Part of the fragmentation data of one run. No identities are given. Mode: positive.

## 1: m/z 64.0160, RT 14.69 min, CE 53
- STRONG, > 25 %: 64.0185

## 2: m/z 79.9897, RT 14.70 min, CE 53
- STRONG, > 25 %: 55.0054 56.9470 58.6778 62.0987

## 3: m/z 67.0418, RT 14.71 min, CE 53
- STRONG, > 25 %: 60.8060

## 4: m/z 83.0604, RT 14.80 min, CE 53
- STRONG, > 25 %: 51.7221 83.0604

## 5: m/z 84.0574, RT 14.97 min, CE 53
- STRONG, > 25 %: 56.0498 77.0871 84.0559

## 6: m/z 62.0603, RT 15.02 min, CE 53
- STRONG, > 25 %: 62.0604

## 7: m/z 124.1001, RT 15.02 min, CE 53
- WEAK, ≤ 25 %: 61.0650 66.8998
- STRONG, > 25 %: 59.0681 77.0913

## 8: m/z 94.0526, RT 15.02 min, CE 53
- STRONG, > 25 %: 51.6842 52.0186 55.4685 92.0026

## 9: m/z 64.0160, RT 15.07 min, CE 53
- WEAK, ≤ 25 %: 50.0148 50.3363 52.4583 58.0444
- STRONG, > 25 %: 52.7124 53.8155 54.6575 55.1725 55.4623 56.2705 57.0845 58.1122 58.8398 58.8428 60.7279 62.2548 64.0187

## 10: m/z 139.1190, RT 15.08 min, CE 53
- WEAK, ≤ 25 %: 74.0865 92.0036 121.0398
- STRONG, > 25 %: 92.1103

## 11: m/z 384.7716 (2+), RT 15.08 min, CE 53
- WEAK, ≤ 25 %: 55.0546 57.0701 58.0654 59.7405 62.0600 62.3116 67.0545 70.0652 73.0281 79.0543 81.0701 84.4561 85.0647 85.0900 92.0041 95.0855 95.3612 99.0441 113.0643 123.1168 145.0496 202.1073 204.1199 260.1774 481.1573 742.5668
- STRONG, > 25 %: 84.0808 102.0913 384.7724

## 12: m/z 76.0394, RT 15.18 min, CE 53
- WEAK, ≤ 25 %: 76.0394
- STRONG, > 25 %: 58.0656

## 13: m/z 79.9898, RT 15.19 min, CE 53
- STRONG, > 25 %: 55.9103 57.2807 60.4196 63.8658

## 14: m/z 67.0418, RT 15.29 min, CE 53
- WEAK, ≤ 25 %: 67.0373
- STRONG, > 25 %: 66.0340 67.0293

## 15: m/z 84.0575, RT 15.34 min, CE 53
- STRONG, > 25 %: 56.0500 84.0559

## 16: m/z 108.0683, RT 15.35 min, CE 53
- STRONG, > 25 %: 62.9999 79.0067 92.0019

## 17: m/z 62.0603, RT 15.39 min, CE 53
- WEAK, ≤ 25 %: 52.9716 58.7671
- STRONG, > 25 %: 62.0603

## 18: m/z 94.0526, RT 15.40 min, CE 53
- STRONG, > 25 %: 52.0186 53.0264 94.0526

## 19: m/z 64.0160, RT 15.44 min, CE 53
- STRONG, > 25 %: 64.0184

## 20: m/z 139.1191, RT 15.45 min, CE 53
- WEAK, ≤ 25 %: 92.0015 121.0403
- STRONG, > 25 %: 92.1103

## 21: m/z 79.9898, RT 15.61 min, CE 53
- STRONG, > 25 %: 80.0373 80.0496

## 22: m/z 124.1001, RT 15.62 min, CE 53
- WEAK, ≤ 25 %: 118.1554 118.8900
- STRONG, > 25 %: 59.0680 77.0914

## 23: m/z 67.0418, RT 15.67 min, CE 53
- STRONG, > 25 %: 57.9623

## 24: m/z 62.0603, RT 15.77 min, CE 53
- WEAK, ≤ 25 %: 58.9233
- STRONG, > 25 %: 62.0604

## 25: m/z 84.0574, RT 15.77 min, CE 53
- STRONG, > 25 %: 53.7711 56.0499 61.6718 67.7381

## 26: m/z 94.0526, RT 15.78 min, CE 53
- STRONG, > 25 %: 52.0186 53.9938 59.5304 65.4513 67.1893 67.5122 69.1636

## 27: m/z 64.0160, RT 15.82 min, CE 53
- STRONG, > 25 %: 53.2174 58.8426 64.0184

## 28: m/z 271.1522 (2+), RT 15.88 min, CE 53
- WEAK, ≤ 25 %: 52.7582 53.6927 56.0497 57.1093 57.7793 61.8480 63.6592 65.9452 68.7375 79.1842 84.0808 92.0046 143.1387 157.1491 171.3067 271.1534 278.8189 315.2032 342.8077
- STRONG, > 25 %: 70.0653

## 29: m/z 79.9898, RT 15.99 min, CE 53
- STRONG, > 25 %: 50.9083 51.9012

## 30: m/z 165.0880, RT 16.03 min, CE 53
- WEAK, ≤ 25 %: 60.0569 73.0600 77.0912 87.0523 88.0602 100.0557 102.0714 165.0885
- STRONG, > 25 %: 89.0679 118.0793

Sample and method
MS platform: Thermo Q Exactive Orbitrap
Run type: pooled QC
Run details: chromatography: HILIC; Merck SeQuant ZIC-HILIC (150 x 2.1 mm, 5 µm); material: Duodenum
Study: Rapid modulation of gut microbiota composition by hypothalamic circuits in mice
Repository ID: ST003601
